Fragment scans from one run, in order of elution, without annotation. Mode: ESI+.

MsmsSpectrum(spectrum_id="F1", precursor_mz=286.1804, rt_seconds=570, ms2={111.1236: 28, 121.1410: 25, 133.0898: 19, 134.1340: 19, 146.0571: 23, 163.9903: 17, 174.0543: 19, 175.0613: 39, 186.0600: 42, 186.8142: 20, 187.0536: 20, 187.9363: 27, 188.0681: 36, 214.0982: 22, 215.1983: 21, 254.1853: 21, 277.7303: 18, 286.1781: 100})

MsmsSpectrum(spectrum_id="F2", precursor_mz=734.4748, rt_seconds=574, ms2={58.9663: 13, 167.9794: 10, 168.0359: 9, 184.0727: 52, 185.9918: 14, 274.9754: 10, 327.2261: 10, 381.3068: 9, 387.1910: 18, 415.2351: 11, 452.2169: 14, 548.7477: 9, 589.5182: 13, 691.5458: 9, 731.5339: 9, 732.4213: 10, 732.5484: 12, 734.4688: 100})

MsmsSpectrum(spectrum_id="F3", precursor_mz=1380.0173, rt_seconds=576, ms2={164.0084: 8, 237.8168: 7, 254.2397: 9, 339.2908: 9, 549.4879: 100, 550.4895: 35, 551.4990: 20, 552.5116: 14, 577.5153: 17, 686.4611: 9, 690.5115: 13, 691.5148: 12, 696.5414: 7, 712.5076: 16, 714.4770: 10, 715.5084: 7, 736.4761: 7, 1380.0198: 14})

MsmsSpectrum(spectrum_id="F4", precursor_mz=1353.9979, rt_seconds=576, ms2={354.0828: 10, 365.3696: 10, 523.4708: 63, 524.4720: 27, 525.4627: 12, 549.4852: 100, 550.4886: 32, 551.5013: 12, 664.4818: 9, 685.4347: 8, 686.4362: 13, 690.5104: 13, 691.5157: 12, 734.4717: 9, 830.5335: 9, 1101.7610: 9, 1211.2095: 9, 1343.3502: 9})

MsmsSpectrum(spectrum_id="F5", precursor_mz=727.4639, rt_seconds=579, ms2={135.1151: 4, 137.1044: 5, 179.9794: 4, 184.0693: 6, 193.2042: 4, 273.1008: 4, 469.2810: 4, 589.5144: 5, 683.0944: 4, 685.0700: 5, 685.4325: 100, 686.4379: 53, 686.5844: 5, 687.4371: 9, 688.4417: 6, 723.5042: 4, 725.4919: 4, 727.4611: 31})

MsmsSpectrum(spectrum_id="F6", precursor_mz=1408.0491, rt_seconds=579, ms2={184.0694: 10, 549.4838: 100, 550.4907: 28, 551.4966: 10, 575.5034: 41, 576.5098: 12, 577.5168: 62, 578.5239: 19, 579.5229: 11, 690.5029: 13, 713.4860: 24, 714.4954: 10, 716.5361: 10, 718.5334: 12, 734.4792: 14, 870.4357: 10, 1405.6047: 10, 1408.0350: 21})

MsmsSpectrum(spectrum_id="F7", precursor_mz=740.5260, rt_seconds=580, ms2={115.0506: 11, 120.9656: 37, 135.0043: 10, 137.1336: 11, 164.0085: 63, 338.6862: 12, 415.2307: 15, 459.2499: 11, 509.2433: 12, 577.5138: 28, 577.5707: 10, 597.4824: 19, 598.5018: 12, 599.4995: 18, 603.5373: 13, 697.4760: 13, 738.4993: 77, 740.5161: 100})

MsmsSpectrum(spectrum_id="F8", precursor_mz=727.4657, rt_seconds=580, ms2={83.8688: 4, 120.9660: 5, 184.0767: 7, 260.1682: 5, 414.1356: 4, 551.5103: 5, 589.5229: 7, 590.5210: 10, 591.6859: 4, 685.4359: 100, 686.4388: 78, 686.5370: 5, 687.4384: 17, 724.5568: 5, 725.4937: 5, 725.8182: 4, 725.9147: 4, 727.4597: 38})

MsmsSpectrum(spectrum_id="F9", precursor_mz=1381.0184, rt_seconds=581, ms2={282.2816: 4, 444.1829: 4, 523.4731: 8, 549.4848: 100, 549.5716: 5, 550.4916: 44, 551.4938: 15, 552.4932: 4, 575.5017: 9, 576.5031: 9, 577.5245: 10, 577.6136: 4, 690.5060: 8, 691.5104: 6, 713.5071: 4, 716.5212: 6, 725.6782: 4, 1381.0148: 9})

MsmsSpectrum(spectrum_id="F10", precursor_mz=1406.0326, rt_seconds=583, ms2={164.0095: 9, 549.4869: 89, 550.4891: 34, 551.4947: 13, 553.5049: 9, 574.3330: 7, 575.5004: 100, 576.5069: 34, 577.5153: 30, 690.5131: 13, 691.5059: 7, 712.4874: 28, 713.4977: 14, 716.5240: 15, 717.5183: 15, 718.5316: 8, 830.4862: 7, 1406.0131: 13})

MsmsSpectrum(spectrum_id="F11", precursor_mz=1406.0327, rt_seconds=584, ms2={434.2667: 8, 549.4848: 83, 550.4886: 84, 551.5016: 13, 552.5048: 13, 575.5012: 100, 576.5054: 46, 577.5128: 21, 578.5118: 20, 690.4967: 27, 691.5107: 12, 712.4897: 17, 716.5247: 24, 717.5208: 11, 718.5396: 8, 734.4535: 9, 735.4653: 10, 738.4883: 9})

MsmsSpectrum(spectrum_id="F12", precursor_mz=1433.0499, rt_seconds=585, ms2={256.8280: 5, 311.2573: 6, 549.4846: 5, 575.4993: 100, 576.5050: 47, 577.5109: 23, 578.5114: 10, 579.5214: 6, 712.4916: 10, 716.5217: 16, 716.6050: 6, 717.5376: 10, 718.5524: 7, 734.4879: 6, 738.5007: 14, 739.4940: 6, 740.5163: 9, 1433.0499: 8})

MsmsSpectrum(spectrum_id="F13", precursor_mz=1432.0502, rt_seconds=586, ms2={203.9671: 4, 452.3378: 5, 453.2904: 3, 555.9616: 4, 562.6811: 4, 575.5012: 100, 576.5024: 31, 577.5159: 17, 578.5089: 8, 603.5330: 5, 713.4852: 4, 714.5015: 5, 716.5156: 25, 717.5240: 7, 738.4894: 9, 739.4973: 4, 740.5109: 5, 1432.0415: 5})

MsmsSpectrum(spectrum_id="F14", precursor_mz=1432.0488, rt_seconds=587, ms2={111.0481: 4, 164.0107: 3, 280.2607: 3, 541.4863: 4, 549.4868: 4, 575.5015: 100, 576.5066: 41, 577.5153: 18, 578.5194: 11, 712.4911: 8, 713.4866: 3, 716.5261: 15, 717.5277: 9, 738.5109: 6, 740.5120: 6, 762.5005: 3, 1006.4297: 4, 1432.0405: 10})

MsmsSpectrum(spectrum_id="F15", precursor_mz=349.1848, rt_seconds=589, ms2={123.1135: 9, 173.0820: 12, 210.9890: 8, 345.2429: 9, 347.1307: 10, 347.2458: 9, 349.1812: 100})

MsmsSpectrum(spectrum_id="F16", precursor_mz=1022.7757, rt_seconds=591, ms2={164.0035: 12, 305.1482: 11, 361.1029: 10, 363.2242: 11, 365.1432: 10, 561.9990: 11, 685.4373: 100, 686.4453: 46, 686.5574: 12, 687.1636: 9, 687.4443: 26, 760.4836: 22, 761.5045: 20, 761.5521: 10, 762.4968: 16, 886.4397: 12, 1015.3962: 11, 1018.7784: 10})

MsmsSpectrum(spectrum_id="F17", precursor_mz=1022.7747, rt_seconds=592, ms2={210.1168: 6, 224.1052: 6, 253.0700: 6, 298.3081: 6, 332.9833: 7, 356.2910: 8, 357.1816: 6, 361.2694: 6, 456.2570: 6, 461.9099: 7, 465.2085: 6, 547.1870: 7, 685.4327: 100, 686.4368: 28, 686.5470: 8, 687.4396: 15, 687.6318: 6, 703.4577: 6})

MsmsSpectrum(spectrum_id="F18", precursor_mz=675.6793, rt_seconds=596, ms2={121.0994: 9, 135.0032: 9, 158.9592: 9, 247.2420: 9, 287.1767: 10, 303.3049: 16, 321.3141: 15, 322.3185: 11, 335.1872: 10, 338.2091: 12, 338.3406: 100, 339.3451: 40, 495.2641: 22, 551.3126: 18, 645.6102: 11, 663.4536: 21, 672.4245: 11, 673.3654: 16})

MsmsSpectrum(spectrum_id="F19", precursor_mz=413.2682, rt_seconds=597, ms2={177.1232: 7, 215.0134: 7, 271.9744: 6, 272.9696: 7, 276.1940: 6, 277.1339: 10, 286.1694: 9, 303.1386: 6, 341.3018: 11, 351.2166: 9, 368.3799: 7, 370.2420: 8, 371.1652: 7, 371.3032: 8, 380.7597: 7, 410.3703: 10, 410.4026: 7, 413.2658: 100})

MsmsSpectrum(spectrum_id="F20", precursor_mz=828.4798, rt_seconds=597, ms2={86.9431: 10, 167.9790: 14, 201.0116: 10, 226.9408: 9, 265.2440: 9, 294.0075: 9, 327.2252: 9, 328.1792: 10, 376.8678: 11, 413.2025: 12, 478.2252: 12, 502.2851: 10, 506.2571: 10, 760.4895: 100, 761.4929: 49, 762.4852: 22, 763.4297: 10, 828.4746: 39})

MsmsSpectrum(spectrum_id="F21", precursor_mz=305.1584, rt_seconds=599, ms2={104.9835: 100, 273.7061: 69, 281.9472: 56, 302.6989: 92, 303.1039: 66, 303.1465: 69})

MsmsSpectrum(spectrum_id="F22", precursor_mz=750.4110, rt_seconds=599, ms2={135.0041: 11, 153.0915: 12, 189.0261: 11, 194.1568: 11, 226.9496: 11, 413.2633: 48, 414.2662: 39, 571.4659: 13, 577.5064: 11, 578.5154: 17, 685.4306: 13, 686.4262: 14, 709.3792: 100, 709.4828: 16, 709.6132: 13, 710.3854: 44, 711.3756: 83, 712.3826: 21})

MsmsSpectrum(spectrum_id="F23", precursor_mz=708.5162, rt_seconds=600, ms2={120.9647: 21, 137.1463: 17, 164.0086: 37, 184.0728: 17, 308.1262: 16, 439.2014: 47, 495.2642: 100, 496.2645: 66, 497.2682: 27, 549.4872: 38, 550.4912: 18, 551.3278: 98, 552.3245: 20, 558.9449: 16, 607.3915: 19, 663.4509: 82, 664.4512: 23, 708.5060: 53})

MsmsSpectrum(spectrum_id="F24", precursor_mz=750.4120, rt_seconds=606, ms2={184.0714: 6, 185.9855: 6, 186.1212: 6, 247.2324: 6, 413.2640: 55, 414.2706: 10, 415.2654: 7, 577.5148: 11, 605.5469: 6, 683.4391: 6, 685.4423: 6, 693.3449: 9, 695.3513: 7, 709.3795: 100, 710.3806: 27, 711.3790: 44, 712.3769: 20, 713.3878: 8})

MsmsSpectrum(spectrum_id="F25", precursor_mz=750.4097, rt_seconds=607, ms2={209.0423: 7, 247.2106: 6, 301.1426: 7, 391.0584: 6, 413.2663: 100, 414.2710: 16, 575.4922: 8, 577.5146: 7, 653.3068: 8, 709.3770: 97, 710.3815: 50, 711.3759: 63, 711.5664: 6, 712.3775: 21, 725.4905: 6, 747.4156: 9, 748.4185: 8, 750.3986: 8})

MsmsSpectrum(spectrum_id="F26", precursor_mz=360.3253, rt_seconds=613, ms2={113.0891: 11, 133.0668: 5, 158.9641: 9, 226.9467: 12, 242.0448: 7, 252.7535: 6, 270.1336: 7, 286.9472: 6, 305.1578: 5, 314.1805: 7, 321.1773: 5, 341.1913: 9, 343.1161: 6, 358.1409: 8, 358.2314: 6, 358.3292: 5, 358.3857: 8, 360.3228: 100})

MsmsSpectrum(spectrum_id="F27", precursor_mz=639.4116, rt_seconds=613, ms2={111.0376: 7, 150.1272: 7, 203.1356: 8, 230.1169: 7, 242.9185: 8, 283.2616: 17, 286.2601: 8, 312.3001: 8, 328.3304: 11, 338.3563: 8, 470.3118: 8, 569.3104: 9, 596.8071: 8, 597.4196: 8, 597.5607: 8, 635.4480: 7, 636.3311: 8, 639.4064: 100})

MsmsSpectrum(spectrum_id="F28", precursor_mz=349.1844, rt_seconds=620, ms2={160.1354: 14, 171.9503: 7, 273.0518: 5, 309.1578: 6, 335.3294: 6, 347.1624: 6, 347.2159: 8, 349.1823: 100})

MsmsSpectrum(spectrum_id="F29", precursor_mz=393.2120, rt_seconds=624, ms2={174.0284: 9, 189.0868: 6, 208.1749: 6, 283.2491: 8, 337.1937: 5, 362.9474: 6, 375.1670: 6, 386.2582: 6, 390.2964: 6, 391.1395: 6, 391.2811: 5, 393.2087: 100})

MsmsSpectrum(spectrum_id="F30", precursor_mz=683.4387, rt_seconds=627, ms2={122.0978: 8, 135.0782: 7, 231.1717: 7, 255.1572: 7, 271.1548: 8, 321.1861: 8, 495.2556: 11, 496.2613: 14, 512.1345: 7, 549.4003: 7, 613.3352: 8, 617.3330: 9, 644.3927: 7, 656.7551: 7, 660.7178: 7, 681.1518: 7, 681.4249: 10, 683.4341: 100})

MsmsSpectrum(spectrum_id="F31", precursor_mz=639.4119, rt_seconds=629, ms2={63.9202: 52, 157.0834: 56, 160.9674: 57, 169.0742: 52, 184.9426: 54, 226.9638: 80, 233.1119: 53, 261.1318: 56, 282.2718: 67, 283.2618: 100, 328.1036: 51, 351.1906: 70, 419.2246: 60, 504.9330: 56, 569.3134: 67, 571.6950: 61, 625.5267: 56, 637.3989: 95})

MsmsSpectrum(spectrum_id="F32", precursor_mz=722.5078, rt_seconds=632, ms2={107.0857: 9, 175.0376: 8, 226.9500: 12, 265.2518: 8, 311.2943: 8, 576.5023: 23, 577.4038: 11, 577.5147: 100, 578.5182: 54, 579.5206: 22, 685.4333: 33, 706.8290: 11, 718.5334: 30, 719.3681: 8, 719.4824: 10, 719.5312: 35, 720.5451: 11, 722.5059: 21})

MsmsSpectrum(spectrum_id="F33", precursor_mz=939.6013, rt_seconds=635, ms2={167.9809: 11, 225.8723: 10, 226.9499: 10, 270.9728: 10, 283.1853: 7, 356.0661: 8, 356.0924: 8, 734.4719: 18, 736.4858: 12, 737.5568: 9, 760.4849: 9, 761.5036: 20, 802.4526: 9, 872.4433: 8, 936.4512: 11, 937.5765: 12, 937.6415: 10, 939.5963: 100})

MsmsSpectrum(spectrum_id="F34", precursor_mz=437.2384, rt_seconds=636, ms2={121.1083: 6, 166.1660: 8, 190.0125: 8, 367.7046: 9, 371.9479: 6, 395.1340: 7, 413.1201: 6, 420.7130: 6, 429.3558: 7, 435.1471: 6, 435.2135: 6, 435.2965: 8, 435.3488: 7, 437.2319: 100})

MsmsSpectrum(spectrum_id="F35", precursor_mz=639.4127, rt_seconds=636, ms2={91.0043: 7, 162.0953: 8, 165.0164: 10, 243.0833: 8, 258.1504: 9, 259.0046: 8, 271.1517: 9, 283.2607: 14, 329.2003: 8, 375.2052: 7, 401.9421: 9, 430.9128: 8, 497.3761: 11, 504.4282: 11, 552.3472: 10, 569.3079: 11, 637.4266: 11, 639.4059: 100})

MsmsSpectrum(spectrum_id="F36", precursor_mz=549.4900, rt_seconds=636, ms2={165.1673: 46, 177.1102: 48, 226.9590: 45, 240.0835: 47, 248.1378: 56, 271.1484: 47, 283.1718: 55, 337.0990: 63, 393.1689: 57, 419.8361: 55, 439.7622: 51, 481.2653: 100, 505.2767: 73, 511.4010: 48, 515.0024: 66, 530.3933: 45, 536.7978: 51, 547.3708: 86})

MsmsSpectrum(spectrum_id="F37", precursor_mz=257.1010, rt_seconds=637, ms2={133.0486: 8, 146.0596: 9, 161.0759: 9, 165.2030: 9, 173.1081: 9, 175.0574: 10, 187.0510: 7, 192.0226: 9, 253.0353: 9, 255.1485: 5, 257.0985: 100})

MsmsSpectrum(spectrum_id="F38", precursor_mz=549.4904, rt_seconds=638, ms2={171.0618: 51, 226.9588: 62, 246.0609: 44, 247.2077: 47, 254.2394: 42, 281.0529: 42, 283.9724: 47, 306.1252: 46, 311.2078: 64, 314.9995: 54, 379.1890: 49, 393.2100: 49, 468.2606: 46, 477.2719: 47, 481.2638: 72, 505.2801: 100, 535.4660: 41, 546.5403: 41})

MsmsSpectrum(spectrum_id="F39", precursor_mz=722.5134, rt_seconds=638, ms2={95.0851: 11, 121.1126: 12, 135.1245: 19, 163.1456: 11, 166.1634: 11, 226.9496: 13, 265.2525: 12, 576.5107: 16, 577.5152: 90, 578.5209: 100, 579.5240: 43, 580.5357: 14, 657.3593: 14, 685.4410: 12, 718.5314: 42, 719.5329: 30, 720.5254: 12, 722.5208: 21})

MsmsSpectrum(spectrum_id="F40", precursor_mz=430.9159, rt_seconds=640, ms2={158.9624: 14, 199.0054: 9, 226.9514: 100, 228.9536: 11, 260.0655: 7, 294.9877: 7, 340.2002: 8, 365.1184: 7, 373.0269: 7, 383.3228: 7, 387.2125: 8, 415.2489: 11, 415.2905: 7, 416.2592: 7, 428.3545: 9, 429.1673: 22, 429.2730: 8, 429.3170: 35})

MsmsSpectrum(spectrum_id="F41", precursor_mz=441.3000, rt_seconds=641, ms2={165.0116: 6, 175.0116: 6, 190.0347: 7, 238.9107: 6, 240.9726: 7, 275.1141: 6, 282.0083: 5, 329.1539: 7, 369.1831: 6, 399.2441: 9, 399.3262: 6, 438.2333: 12, 438.2903: 9, 438.5065: 6, 439.2390: 11, 439.2777: 14, 439.3307: 13, 441.2963: 100})

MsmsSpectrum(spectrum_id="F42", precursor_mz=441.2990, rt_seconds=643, ms2={124.0248: 3, 153.1387: 5, 234.1949: 3, 261.1226: 4, 261.1772: 4, 282.2220: 3, 304.9328: 3, 305.1065: 4, 347.1720: 4, 399.2451: 6, 404.0954: 5, 429.7851: 5, 438.2382: 20, 438.5118: 5, 439.2271: 3, 439.2661: 5, 439.3436: 5, 441.2957: 100})

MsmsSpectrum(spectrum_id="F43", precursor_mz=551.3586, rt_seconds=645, ms2={171.0644: 9, 173.0689: 8, 270.2775: 12, 298.3443: 9, 332.1562: 10, 393.1593: 14, 394.1610: 9, 395.1655: 8, 415.2337: 9, 449.2388: 17, 481.2558: 28, 481.3275: 9, 482.2722: 10, 485.7858: 9, 505.2856: 20, 508.5734: 15, 549.4934: 9, 551.3528: 100})

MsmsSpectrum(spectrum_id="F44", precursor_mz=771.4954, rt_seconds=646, ms2={61.8972: 10, 104.1028: 11, 131.0960: 10, 158.9609: 17, 195.0023: 37, 226.9471: 28, 273.2264: 11, 344.8623: 12, 351.2207: 11, 362.9250: 15, 430.9148: 21, 442.3079: 11, 500.9014: 10, 566.8768: 16, 634.8746: 12, 767.5410: 11, 769.4954: 18, 771.4907: 100})

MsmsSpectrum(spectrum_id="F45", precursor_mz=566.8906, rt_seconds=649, ms2={158.9618: 79, 179.1205: 45, 268.2601: 43, 282.2889: 45, 360.8996: 40, 362.9249: 100, 425.2475: 56, 430.9121: 81, 433.1783: 38, 498.2363: 43, 527.2752: 80, 527.3257: 47, 528.2834: 39, 529.8279: 42, 530.8268: 38, 564.3611: 53, 565.2148: 39, 565.3377: 46})

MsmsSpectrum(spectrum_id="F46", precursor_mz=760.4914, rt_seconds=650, ms2={167.9779: 22, 184.0700: 7, 185.9896: 15, 226.9470: 6, 239.2457: 5, 299.1896: 6, 327.2242: 17, 413.2090: 11, 435.1896: 10, 441.2384: 16, 442.2387: 5, 478.2229: 21, 479.2282: 5, 506.2549: 15, 717.4417: 6, 718.4423: 5, 757.4883: 5, 760.4830: 100})

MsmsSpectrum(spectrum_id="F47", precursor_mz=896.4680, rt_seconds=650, ms2={185.9914: 8, 336.9311: 10, 359.9512: 8, 441.2352: 20, 463.2229: 9, 506.2690: 8, 571.4861: 9, 609.8666: 9, 677.4858: 8, 716.2553: 8, 760.4830: 100, 761.4884: 38, 762.4952: 41, 763.5073: 22, 764.3433: 9, 828.4839: 9, 829.5170: 8, 896.4669: 36})

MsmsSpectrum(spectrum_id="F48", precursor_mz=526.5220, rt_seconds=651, ms2={102.0907: 21, 106.0895: 23, 108.0827: 31, 184.8926: 23, 210.1200: 25, 226.9560: 22, 243.2291: 25, 260.1624: 22, 270.2791: 70, 283.2590: 62, 290.2026: 24, 319.1414: 28, 341.2581: 30, 445.2074: 24, 489.4900: 32, 509.3828: 25, 523.5958: 30, 526.5186: 100})

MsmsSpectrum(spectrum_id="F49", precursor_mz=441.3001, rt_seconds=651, ms2={241.7729: 1, 263.7493: 1, 307.2561: 1, 315.1550: 1, 327.2574: 1, 345.3834: 1, 357.9006: 1, 372.6659: 1, 376.3469: 1, 398.2528: 1, 398.3481: 1, 407.2248: 1, 408.8566: 1, 418.3290: 1, 438.2439: 1, 439.2407: 1, 439.3382: 1, 441.2974: 100})

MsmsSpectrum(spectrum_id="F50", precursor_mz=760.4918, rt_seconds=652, ms2={167.9805: 17, 184.0723: 6, 185.9887: 6, 270.9781: 7, 301.2124: 5, 327.2244: 12, 413.2042: 11, 414.2103: 10, 435.1893: 5, 441.2367: 10, 478.2316: 11, 479.2296: 4, 480.2356: 6, 506.2577: 19, 717.4339: 9, 718.4481: 5, 751.6456: 5, 760.4842: 100})

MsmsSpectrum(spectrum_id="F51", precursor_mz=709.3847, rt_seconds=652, ms2={120.9689: 57, 135.1153: 31, 164.0073: 99, 219.2089: 31, 226.9517: 69, 302.2527: 31, 413.2038: 34, 495.2646: 100, 496.2734: 32, 549.4888: 88, 551.3265: 33, 552.3359: 32, 571.4638: 36, 572.4767: 40, 575.5276: 38, 607.3960: 77, 608.3982: 39, 663.4575: 70})

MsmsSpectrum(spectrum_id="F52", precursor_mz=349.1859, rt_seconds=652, ms2={68.0936: 5, 108.9635: 6, 118.0514: 7, 119.1478: 7, 160.1254: 5, 176.1292: 6, 216.9230: 5, 277.1342: 5, 318.1647: 6, 321.3811: 6, 347.1381: 13, 347.2629: 5, 349.1831: 100})

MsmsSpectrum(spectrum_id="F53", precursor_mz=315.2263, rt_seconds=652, ms2={122.0956: 8, 129.0944: 9, 134.1664: 8, 141.9720: 7, 147.0618: 11, 172.0809: 9, 175.0613: 14, 191.7829: 9, 206.0587: 7, 218.0703: 8, 247.2110: 9, 278.1387: 8, 278.2283: 8, 299.1337: 8, 313.1627: 10, 313.2095: 16, 313.2410: 10, 315.2240: 100})

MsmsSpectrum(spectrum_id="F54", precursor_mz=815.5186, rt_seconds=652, ms2={126.9624: 9, 226.9490: 17, 229.0139: 9, 270.9813: 10, 309.1756: 10, 311.2221: 11, 381.2144: 12, 395.3222: 11, 399.2580: 13, 542.9233: 9, 543.3267: 11, 590.7283: 9, 610.9156: 9, 691.3262: 9, 730.4843: 10, 771.0413: 10, 813.5637: 13, 815.5126: 100})

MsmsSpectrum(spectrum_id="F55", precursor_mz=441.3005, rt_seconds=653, ms2={145.1235: 1, 161.2024: 1, 189.0128: 1, 197.9768: 1, 215.0546: 1, 258.0418: 1, 263.1390: 1, 300.9190: 1, 304.9790: 1, 313.3564: 1, 315.1505: 1, 348.9870: 1, 374.3733: 1, 430.3130: 1, 438.2413: 2, 439.1909: 1, 439.2393: 1, 441.2974: 100})

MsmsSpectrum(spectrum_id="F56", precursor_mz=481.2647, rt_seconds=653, ms2={68.8807: 6, 122.0979: 6, 144.1424: 6, 154.0584: 6, 166.0917: 6, 256.2996: 6, 276.9521: 5, 295.8603: 6, 326.2864: 6, 411.7303: 7, 441.2956: 100, 442.2959: 40, 443.3009: 15, 478.2698: 5, 478.3003: 12, 478.7776: 6, 479.3326: 7, 481.2624: 92})

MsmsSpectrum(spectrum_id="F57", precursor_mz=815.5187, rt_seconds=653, ms2={167.1759: 11, 185.0970: 10, 187.1301: 14, 226.9494: 21, 242.9252: 10, 248.0314: 12, 291.9373: 12, 318.2145: 10, 393.2884: 13, 395.3108: 11, 401.2325: 14, 532.1935: 11, 575.5125: 12, 595.8802: 11, 676.8646: 10, 751.4822: 11, 812.5508: 12, 815.5148: 100})

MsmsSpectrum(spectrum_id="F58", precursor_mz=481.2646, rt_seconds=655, ms2={127.1486: 8, 161.1544: 6, 248.1348: 8, 261.1321: 6, 298.2398: 6, 395.1422: 8, 412.2352: 7, 415.2503: 6, 433.3272: 6, 435.0021: 6, 441.2961: 100, 442.1481: 7, 442.3003: 14, 451.2862: 7, 474.3083: 6, 478.7690: 9, 479.2512: 10, 481.2615: 74})

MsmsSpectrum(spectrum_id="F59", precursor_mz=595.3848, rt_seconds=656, ms2={166.0967: 5, 173.0783: 6, 184.8885: 7, 255.1508: 8, 278.2016: 6, 331.1778: 6, 361.1637: 5, 389.2902: 6, 389.8557: 6, 413.1886: 5, 420.2640: 6, 466.3638: 6, 507.3188: 6, 525.2900: 21, 527.2642: 6, 579.2698: 6, 593.3293: 8, 595.3790: 100})

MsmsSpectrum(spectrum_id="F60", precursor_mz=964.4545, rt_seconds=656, ms2={226.9463: 12, 291.9064: 10, 294.9363: 11, 381.2647: 12, 420.8749: 13, 442.3008: 9, 506.2617: 15, 545.3735: 10, 692.8909: 12, 719.5654: 10, 760.4814: 100, 761.4858: 43, 762.5052: 22, 828.4583: 21, 829.4790: 12, 896.4719: 10, 898.4714: 17, 964.4615: 17})

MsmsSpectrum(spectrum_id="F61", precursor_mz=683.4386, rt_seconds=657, ms2={133.0875: 9, 208.8870: 8, 226.9466: 12, 261.1090: 9, 269.0030: 8, 310.0748: 9, 383.1392: 8, 463.3176: 10, 482.2484: 10, 547.4764: 18, 581.9732: 8, 613.3340: 10, 647.0210: 8, 665.3998: 8, 681.0835: 11, 681.3842: 11, 681.7899: 9, 683.4308: 100})

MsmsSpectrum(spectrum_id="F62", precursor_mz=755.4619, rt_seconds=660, ms2={167.9759: 5, 184.0735: 3, 363.9335: 4, 413.2122: 20, 427.2300: 4, 435.1823: 5, 435.9571: 4, 478.2314: 4, 687.6277: 3, 694.3600: 6, 695.3428: 9, 696.3507: 5, 710.3817: 31, 711.3787: 100, 712.3791: 42, 713.3819: 12, 752.5182: 5, 755.4551: 10})

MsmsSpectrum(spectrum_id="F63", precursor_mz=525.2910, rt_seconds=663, ms2={108.0797: 7, 221.1164: 7, 226.2884: 7, 260.1721: 8, 288.1965: 7, 289.1837: 8, 317.9452: 8, 320.8574: 7, 382.1595: 9, 408.1936: 7, 455.3133: 19, 491.2971: 7, 491.4206: 10, 519.3243: 7, 522.4216: 11, 522.5983: 29, 523.5950: 7, 525.2861: 100})

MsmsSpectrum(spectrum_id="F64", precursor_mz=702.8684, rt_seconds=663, ms2={122.0980: 11, 158.9626: 36, 226.9503: 100, 227.9590: 10, 239.8496: 13, 250.2300: 11, 313.2863: 10, 362.9314: 47, 430.9144: 75, 441.2850: 11, 495.2558: 10, 498.9014: 41, 549.4806: 15, 562.0654: 10, 563.5045: 23, 564.5029: 13, 700.4365: 11, 700.4880: 41})

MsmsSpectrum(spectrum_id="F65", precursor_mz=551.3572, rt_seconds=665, ms2={134.1182: 7, 158.9871: 6, 171.0673: 9, 217.9501: 6, 298.3465: 8, 317.1154: 7, 480.2592: 8, 481.2598: 26, 482.2682: 7, 503.2542: 6, 508.5518: 14, 514.2988: 9, 519.3059: 7, 548.3541: 8, 548.8462: 7, 549.4790: 7, 549.6202: 6, 551.3542: 100})

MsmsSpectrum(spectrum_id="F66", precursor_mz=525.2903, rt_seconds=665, ms2={138.0967: 8, 202.1532: 8, 219.1325: 8, 232.1441: 10, 255.2402: 9, 270.2815: 9, 271.2863: 9, 283.2646: 18, 298.3430: 8, 326.3334: 9, 448.7497: 8, 455.3219: 12, 522.6014: 17, 523.2532: 8, 523.3128: 12, 523.4037: 9, 523.5983: 34, 525.2863: 100})

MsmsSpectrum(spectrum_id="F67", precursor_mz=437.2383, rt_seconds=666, ms2={125.1016: 7, 149.0229: 9, 155.8439: 6, 158.1221: 5, 189.0317: 5, 252.8801: 5, 277.7668: 6, 317.9301: 5, 323.3812: 7, 332.6928: 6, 369.1974: 5, 383.0614: 6, 429.3512: 5, 435.2088: 6, 435.2737: 5, 435.3380: 5, 437.2346: 100})

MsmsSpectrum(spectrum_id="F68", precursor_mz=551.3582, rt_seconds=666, ms2={173.0780: 8, 222.9034: 7, 268.2986: 8, 283.3289: 7, 292.8929: 7, 299.0955: 8, 313.1949: 7, 395.1612: 8, 424.9676: 7, 425.2196: 8, 461.2173: 9, 481.2609: 16, 482.2647: 8, 499.2305: 7, 537.6088: 7, 548.3417: 7, 549.4739: 7, 551.3519: 100})

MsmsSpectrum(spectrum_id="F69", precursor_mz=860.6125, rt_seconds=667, ms2={174.0832: 10, 209.1661: 11, 251.0105: 11, 262.2163: 10, 282.0342: 11, 316.2330: 10, 440.0162: 12, 440.9892: 12, 441.2966: 100, 442.3015: 39, 443.3028: 10, 455.2957: 18, 570.3157: 11, 722.4820: 12, 793.4988: 17, 847.2963: 10, 858.4760: 11, 858.6801: 11})

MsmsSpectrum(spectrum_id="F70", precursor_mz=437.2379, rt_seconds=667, ms2={149.0224: 7, 157.9224: 3, 165.0129: 3, 199.7921: 3, 226.9439: 4, 285.0968: 4, 313.0991: 3, 315.1028: 3, 320.8667: 4, 366.3778: 3, 370.1885: 4, 373.3766: 3, 403.6790: 4, 405.3717: 3, 435.2058: 8, 435.2573: 4, 435.3420: 8, 437.2343: 100})

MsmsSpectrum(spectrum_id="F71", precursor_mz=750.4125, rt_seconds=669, ms2={226.9475: 4, 233.1821: 2, 279.1852: 2, 474.9318: 3, 653.3166: 3, 684.4375: 2, 695.3445: 2, 696.3401: 3, 697.5807: 2, 709.3807: 100, 710.3845: 49, 711.3823: 69, 712.3816: 22, 713.3862: 6, 740.2888: 2, 747.5410: 2, 748.4870: 3, 750.4117: 3})

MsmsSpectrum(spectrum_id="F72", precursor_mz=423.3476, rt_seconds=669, ms2={101.0620: 9, 150.0204: 10, 216.9230: 8, 226.9532: 15, 249.1358: 9, 259.0786: 8, 268.9678: 9, 302.1458: 8, 339.1446: 9, 357.1410: 8, 363.0536: 10, 381.0633: 9, 389.7385: 9, 409.0864: 11, 420.8523: 8, 421.1752: 9, 421.2260: 29, 423.3441: 100})

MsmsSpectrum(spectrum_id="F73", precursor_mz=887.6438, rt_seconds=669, ms2={171.1115: 8, 226.9498: 26, 247.2050: 12, 265.9677: 7, 385.6876: 8, 455.3120: 100, 456.3152: 36, 457.2600: 8, 457.3168: 14, 458.2833: 8, 478.3862: 8, 631.3936: 10, 748.4967: 8, 750.8284: 9, 762.5051: 9, 763.8326: 8, 816.5090: 8, 884.4576: 11})

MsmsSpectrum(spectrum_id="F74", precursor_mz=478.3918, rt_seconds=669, ms2={127.1522: 33, 128.1490: 33, 135.0068: 28, 149.0213: 49, 151.0432: 40, 155.1446: 37, 216.9232: 28, 270.9817: 30, 293.1729: 29, 311.1733: 28, 342.0528: 27, 370.8938: 30, 421.4811: 30, 437.3918: 28, 441.2979: 100, 475.3357: 46, 475.8003: 40, 476.2970: 42})

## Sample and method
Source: Pseudomonas
Acquired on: maXis
Preparation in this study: Bacterial cultures extracted with ethyl acetate or methanol; LC-MS on a maXis qTOF.
Extract: ethyl acetate
Project: Pseudomonas Isolates HumanLung CF
